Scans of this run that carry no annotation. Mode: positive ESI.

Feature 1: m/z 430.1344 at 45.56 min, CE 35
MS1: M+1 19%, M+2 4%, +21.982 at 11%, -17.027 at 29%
394.9915 100% | 412.6834 97% | 248.9702 52% | 230.9922 31% | 376.8866 20% | 411.4952 15% | 394.3713 14% | 293.1344 14% | 337.1209 8% | 146.9955 8% | 376.2589 8% | 262.7525 6% | 307.0786 6% | 306.0358 5% | 253.0551 5% | 127.0386 5% | 190.9146 5% | 351.3284 5% | 353.6651 4% | 275.0872 4% | 161.0807 4% | 205.0547 4% | 383.9854 3% | 265.1934 3% | 218.9449 3% | 145.1079 3% | 385.2455 3% | 350.6874 3% | 189.1544 3% | 154.1155 3% | 213.0775 3% | 273.0709 2% | 130.9331 2% | 279.0823 2% | 401.2751 2%

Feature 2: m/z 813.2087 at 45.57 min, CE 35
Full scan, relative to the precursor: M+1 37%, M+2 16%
519.1295 100% | 651.1122 71% | 271.0955 44% | 433.2066 6% | 565.2016 3% | 403.2371 3% | 475.2295 3%

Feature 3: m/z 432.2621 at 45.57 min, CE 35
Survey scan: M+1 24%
397.1471 100% | 414.9422 6% | 414.2522 6% | 355.0378 4% | 278.8550 4% | 234.9020 4% | 225.1221 4% | 179.0003 3% | 190.8800 2%

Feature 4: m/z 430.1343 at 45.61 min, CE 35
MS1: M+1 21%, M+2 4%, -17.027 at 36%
394.9497 100% | 249.0777 71% | 230.8889 62% | 376.9012 60% | 376.2899 9% | 126.9656 8% | 189.1052 6% | 273.0678 5% | 293.2752 4% | 359.0344 3% | 307.2443 2% | 144.8506 2% | 385.2717 2%

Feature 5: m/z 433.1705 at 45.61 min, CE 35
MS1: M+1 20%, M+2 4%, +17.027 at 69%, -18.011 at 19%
396.9081 100% | 398.0134 12% | 271.1013 3% | 354.8087 3%

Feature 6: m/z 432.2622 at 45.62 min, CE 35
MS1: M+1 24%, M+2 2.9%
397.0066 100% | 354.9516 3%

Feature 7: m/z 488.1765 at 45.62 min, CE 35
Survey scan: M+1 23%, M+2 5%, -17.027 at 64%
306.9900 100% | 289.0921 45% | 469.7726 19% | 162.9271 19% | 306.3784 15% | 402.1053 11% | 278.9538 11% | 440.9020 10% | 235.0223 7% | 190.9805 7% | 444.0759 7% | 270.8689 6% | 251.0010 5% | 295.1899 5% | 316.1589 4% | 368.2021 4% | 468.8039 4% | 371.3976 4% | 443.2538 4% | 442.0625 3% | 207.1343 3% | 293.2511 3% | 355.0974 3% | 323.0681 3% | 385.4489 3% | 298.0522 2% | 245.1013 2% | 177.1987 2% | 220.9972 2% | 429.4731 2% | 164.8457 2%

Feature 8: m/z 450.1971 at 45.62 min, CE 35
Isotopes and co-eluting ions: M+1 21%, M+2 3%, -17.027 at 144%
167.0452 100% | 432.4576 97% | 433.1718 62% | 415.0288 55% | 185.1693 43% | 414.3665 27% | 373.0721 25% | 390.1254 13% | 327.3732 13% | 319.1602 10% | 329.2117 8% | 224.9492 8% | 403.8987 8% | 422.3349 7% | 397.1779 6% | 361.1442 6% | 284.9865 6% | 324.3356 5% | 275.1371 5% | 247.9378 5% | 405.2589 5% | 168.9834 4% | 366.4111 4% | 318.2345 4% | 280.3246 4% | 163.0341 4% | 269.2249 3% | 286.8971 3% | 316.9602 3% | 371.0874 3% | 435.3738 3% | 420.2364 3% | 221.1208 2% | 270.9170 2% | 342.2734 2% | 165.9833 2%

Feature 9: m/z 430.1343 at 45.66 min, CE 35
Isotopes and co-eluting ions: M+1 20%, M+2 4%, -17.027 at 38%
248.8300 100% | 412.7751 81% | 394.7948 78% | 230.8453 59% | 376.8656 47% | 411.9250 24% | 376.2583 9% | 127.0437 7% | 145.0162 6% | 189.0813 4% | 359.1244 3% | 252.9925 3% | 235.0654 3% | 346.8030 2% | 170.9600 2% | 213.1156 2%

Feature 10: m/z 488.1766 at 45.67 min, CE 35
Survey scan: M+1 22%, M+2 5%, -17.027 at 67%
470.5067 100% | 306.8303 56% | 288.8841 32% | 162.8970 10% | 235.0586 5% | 469.2585 5% | 190.9273 5% | 278.9054 5% | 323.0125 4% | 147.0920 4% | 440.8701 4% | 270.9554 2% | 442.7661 2% | 465.9666 2%

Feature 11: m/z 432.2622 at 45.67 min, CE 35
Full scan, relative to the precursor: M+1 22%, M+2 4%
397.0188 100% | 354.9644 3%

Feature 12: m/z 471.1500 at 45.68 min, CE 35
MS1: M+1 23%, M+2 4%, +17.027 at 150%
427.2404 100% | 223.1354 65% | 453.1397 49% | 385.1747 25% | 439.2334 13% | 220.8364 13% | 384.2866 12% | 408.2904 12% | 411.2512 12% | 309.2057 11% | 205.1207 10% | 413.1985 10% | 212.8331 9% | 383.0483 9% | 229.0019 9% | 451.9530 8% | 252.7678 8% | 332.1819 8% | 453.7653 7% | 307.0436 6% | 274.2757 6% | 265.2333 5% | 461.8357 4% | 321.3654 4% | 297.2159 3%

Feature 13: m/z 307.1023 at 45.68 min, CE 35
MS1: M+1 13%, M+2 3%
205.0732 100% | 288.9445 68% | 126.8655 46% | 271.0989 30% | 187.0029 23% | 145.0238 11% | 163.0972 5% | 108.9160 3% | 279.0906 3%

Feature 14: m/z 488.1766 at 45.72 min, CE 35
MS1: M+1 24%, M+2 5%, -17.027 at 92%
470.6712 100% | 306.9682 62% | 289.0555 35% | 162.9736 11% | 469.8617 10% | 288.2361 7% | 469.1629 6% | 306.1842 6% | 270.8180 4%

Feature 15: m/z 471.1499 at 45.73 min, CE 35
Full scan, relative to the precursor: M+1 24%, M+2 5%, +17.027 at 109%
453.2061 100% | 327.2641 38% | 427.2137 30% | 411.3394 30% | 223.1499 21% | 307.3554 17% | 439.3368 15% | 280.9763 13% | 289.0010 13% | 454.0908 13% | 435.4469 12% | 444.9111 12% | 277.2351 11% | 149.0669 11% | 434.1659 10% | 163.0407 9% | 380.9888 9% | 410.3033 8% | 231.0377 6%

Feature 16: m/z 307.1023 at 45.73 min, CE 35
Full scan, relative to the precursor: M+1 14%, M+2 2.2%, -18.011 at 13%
205.0140 100% | 289.0085 78% | 126.9406 50% | 186.9666 30% | 270.9554 28% | 162.8948 12% | 145.0342 10% | 108.9569 5% | 252.8522 3% | 103.0256 2%

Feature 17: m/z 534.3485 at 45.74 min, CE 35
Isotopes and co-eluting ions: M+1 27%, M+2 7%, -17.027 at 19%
517.1722 100% | 429.2098 3% | 177.0799 3% | 309.1497 3% | 265.1724 2% | 473.2669 2% | 221.0475 2% | 353.0023 2%

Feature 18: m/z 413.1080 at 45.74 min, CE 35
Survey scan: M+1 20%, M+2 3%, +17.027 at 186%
394.9649 100% | 386.1241 30% | 233.2469 27% | 354.2236 20% | 241.1655 18% | 381.3635 18% | 377.7132 18% | 385.2784 16% | 284.8286 15% | 282.1581 11% | 376.0646 11% | 231.0909 10% | 370.4033 10% | 367.0954 10% | 292.1348 8% | 344.3601 8% | 330.2862 8% | 377.0835 7%

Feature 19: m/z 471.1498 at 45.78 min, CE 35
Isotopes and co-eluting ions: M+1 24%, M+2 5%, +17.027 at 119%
452.8661 100% | 162.9137 30% | 398.9685 19% | 456.0460 17% | 205.1154 17% | 224.2695 17% | 307.2426 13% | 223.0257 13% | 385.1086 13% | 310.2780 12% | 444.3214 9% | 429.2491 8% | 251.2598 8% | 296.3444 8% | 281.2971 7% | 435.4332 7% | 309.0177 7% | 433.8194 7% | 316.2531 6% | 339.2440 6% | 275.2916 5% | 425.0674 4% | 208.8828 4%

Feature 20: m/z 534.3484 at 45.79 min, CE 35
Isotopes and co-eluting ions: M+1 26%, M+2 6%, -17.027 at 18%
517.1957 100% | 473.2617 3% | 353.1835 3% | 429.1891 2% | 309.2225 2% | 176.9698 2% | 221.0038 2% | 265.1603 2%

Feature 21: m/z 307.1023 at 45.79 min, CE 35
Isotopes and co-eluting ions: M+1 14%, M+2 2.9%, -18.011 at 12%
205.0678 100% | 288.9103 70% | 126.9689 53% | 187.0693 29% | 271.0133 26% | 144.8648 11% | 162.9305 11% | 108.9258 7% | 253.0107 4%

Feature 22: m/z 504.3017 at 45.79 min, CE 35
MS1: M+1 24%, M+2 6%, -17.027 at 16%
487.2248 100% | 235.0048 13% | 441.0348 13% | 323.0139 11% | 279.0770 8% | 367.1221 7% | 191.0750 5% | 147.0624 4% | 385.1939 4% | 411.0147 3%

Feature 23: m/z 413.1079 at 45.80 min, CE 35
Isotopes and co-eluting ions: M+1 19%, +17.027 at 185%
385.0672 100% | 395.1069 90% | 224.1515 25% | 398.2265 23% | 382.1606 23% | 329.3325 22% | 286.0861 21% | 396.3538 21% | 275.2909 19% | 230.1172 18% | 354.9731 16% | 353.1365 16% | 345.2597 15% | 341.2629 14% | 231.2678 13% | 248.9395 10% | 121.0131 7%

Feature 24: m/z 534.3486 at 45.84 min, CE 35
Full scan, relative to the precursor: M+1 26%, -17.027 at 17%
517.2176 100% | 309.1335 4% | 473.3258 3% | 429.2763 3% | 177.0540 3% | 265.1427 2% | 353.1157 2%

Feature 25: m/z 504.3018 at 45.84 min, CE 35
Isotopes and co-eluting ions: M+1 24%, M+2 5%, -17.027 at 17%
487.2135 100% | 440.9342 17% | 278.9427 11% | 235.0921 10% | 322.9907 9% | 191.0874 6% | 367.1837 5% | 147.0650 5% | 385.1973 4% | 411.1613 2%

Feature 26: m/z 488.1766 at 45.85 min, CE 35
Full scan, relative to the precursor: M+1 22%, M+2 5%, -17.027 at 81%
471.1231 100% | 471.8109 27% | 308.0117 22% | 307.0683 18% | 445.4315 12% | 291.2950 11% | 323.2487 10% | 454.0923 10% | 334.9656 10% | 331.1967 9% | 289.9561 8% | 337.9050 8% | 317.2274 7% | 309.2146 6% | 403.3293 6% | 453.1082 6% | 241.1221 5% | 222.9373 5% | 280.2729 5% | 327.1127 5% | 431.1317 5% | 339.6542 5% | 456.0560 5% | 187.0983 4% | 208.0943 4% | 475.3526 4% | 459.1169 4% | 365.3614 4% | 458.4115 4% | 443.2464 4% | 146.0447 4% | 324.9803 4% | 278.8606 4% | 336.1881 3%

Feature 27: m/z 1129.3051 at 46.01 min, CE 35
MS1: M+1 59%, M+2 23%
1093.3364 100% | 1086.3290 92% | 950.8429 67% | 561.2525 42%

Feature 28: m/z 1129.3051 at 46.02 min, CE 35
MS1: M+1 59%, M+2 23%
631.3711 100% | 1113.7030 44% | 1087.6147 41% | 399.0531 33% | 627.7591 27%

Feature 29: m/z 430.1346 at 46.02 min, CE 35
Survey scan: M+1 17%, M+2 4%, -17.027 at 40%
248.9291 100% | 216.0936 55% | 376.7818 41% | 412.0661 40% | 231.1022 28% | 394.8340 26% | 412.7783 25% | 385.4007 20% | 368.4066 17% | 246.1285 16% | 411.3575 12% | 369.0576 10% | 327.3771 9% | 144.8879 7% | 332.2725 7% | 402.2390 7% | 213.0034 4% | 189.1101 4% | 253.2817 4% | 235.2512 4% | 271.2201 4%

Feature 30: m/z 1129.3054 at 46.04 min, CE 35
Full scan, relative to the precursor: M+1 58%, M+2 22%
599.3010 100% | 630.9385 70%

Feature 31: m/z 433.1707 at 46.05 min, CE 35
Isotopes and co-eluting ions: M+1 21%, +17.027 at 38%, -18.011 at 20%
271.0478 100% | 397.0598 4% | 415.0787 3% | 139.0297 3%

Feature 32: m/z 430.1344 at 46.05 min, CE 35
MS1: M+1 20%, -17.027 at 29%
215.9942 100% | 369.3261 87% | 318.0185 42% | 388.2311 33% | 366.2834 26% | 376.9829 25% | 146.9048 24% | 402.4379 24% | 357.4387 22% | 395.0317 19% | 344.3321 11%

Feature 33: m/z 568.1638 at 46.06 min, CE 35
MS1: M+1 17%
272.0669 100% | 273.1669 85% | 436.2000 84% | 271.0601 65% | 274.2044 62% | 435.1256 42% | 434.0984 28% | 406.2263 12% | 433.3422 10% | 405.1750 6% | 314.7714 3% | 404.1954 3%

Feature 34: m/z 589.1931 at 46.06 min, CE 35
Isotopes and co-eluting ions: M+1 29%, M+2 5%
559.1432 100% | 323.1698 48% | 541.1883 29% | 311.1094 28% | 523.1839 16% | 505.1809 14% | 419.1654 11% | 335.1716 10% | 377.0548 8% | 401.1294 8% | 416.9978 8% | 435.0659 6% | 365.0294 6% | 347.3374 6% | 291.2122 5% | 341.1585 5% | 279.1396 5% | 353.0558 5% | 570.7308 5% | 529.3470 4% | 325.2261 3% | 241.1376 3% | 175.0189 3% | 218.8446 3% | 333.1859 3% | 395.4242 3% | 203.0936 3% | 251.1496 3% | 552.5311 2% | 317.2498 2% | 327.1732 2% | 295.3483 2% | 379.0126 2%

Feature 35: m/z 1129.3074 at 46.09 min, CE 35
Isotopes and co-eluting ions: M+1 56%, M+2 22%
631.7856 100% | 848.7600 91% | 326.9870 74% | 602.1735 62% | 905.4869 61% | 630.4324 58% | 547.1782 51% | 740.8937 43%

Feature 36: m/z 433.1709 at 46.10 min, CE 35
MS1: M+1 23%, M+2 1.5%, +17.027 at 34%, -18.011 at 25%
271.0582 100% | 139.0954 4% | 396.9588 3% | 415.1182 3%

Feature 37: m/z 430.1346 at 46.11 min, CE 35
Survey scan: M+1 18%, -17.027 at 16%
394.3493 100% | 328.4014 83% | 412.4674 72% | 387.3156 39%

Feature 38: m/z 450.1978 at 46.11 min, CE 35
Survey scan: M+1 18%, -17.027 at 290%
433.0712 100% | 432.4363 49% | 415.1052 25% | 414.0737 10% | 393.1631 6% | 441.2391 5% | 257.3225 5% | 173.0065 4% | 289.1130 3% | 391.6760 3% | 342.1619 3% | 436.1908 3% | 373.2987 3% | 314.3639 3% | 276.9933 2% | 168.9763 2% | 146.0600 2% | 286.9517 2% | 442.4147 2% | 288.1498 2%

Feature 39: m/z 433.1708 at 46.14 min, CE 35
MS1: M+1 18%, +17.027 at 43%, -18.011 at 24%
271.0775 100% | 139.1004 9% | 397.0498 5% | 184.9845 5% | 415.0154 4% | 173.0706 4% | 167.0377 4% | 277.0054 3% | 157.0433 3% | 231.1647 2%

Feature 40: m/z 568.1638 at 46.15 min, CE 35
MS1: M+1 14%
272.0955 100% | 436.0684 82% | 273.1112 66% | 271.0184 61% | 274.1493 54% | 434.9955 29% | 434.0745 25% | 406.0889 7% | 433.0678 6% | 404.1964 5%

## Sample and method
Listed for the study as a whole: Petroselinum crispum, blank sample
Mass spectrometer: LTQ-FT (Thermo Fisher Scientific)
Sample: tissue: shoot; organism: Petroselinum crispum; treatment: greenhouse grown, 34S labeled; cultivar: Paramount
Study: LC-MS analysis of parsley
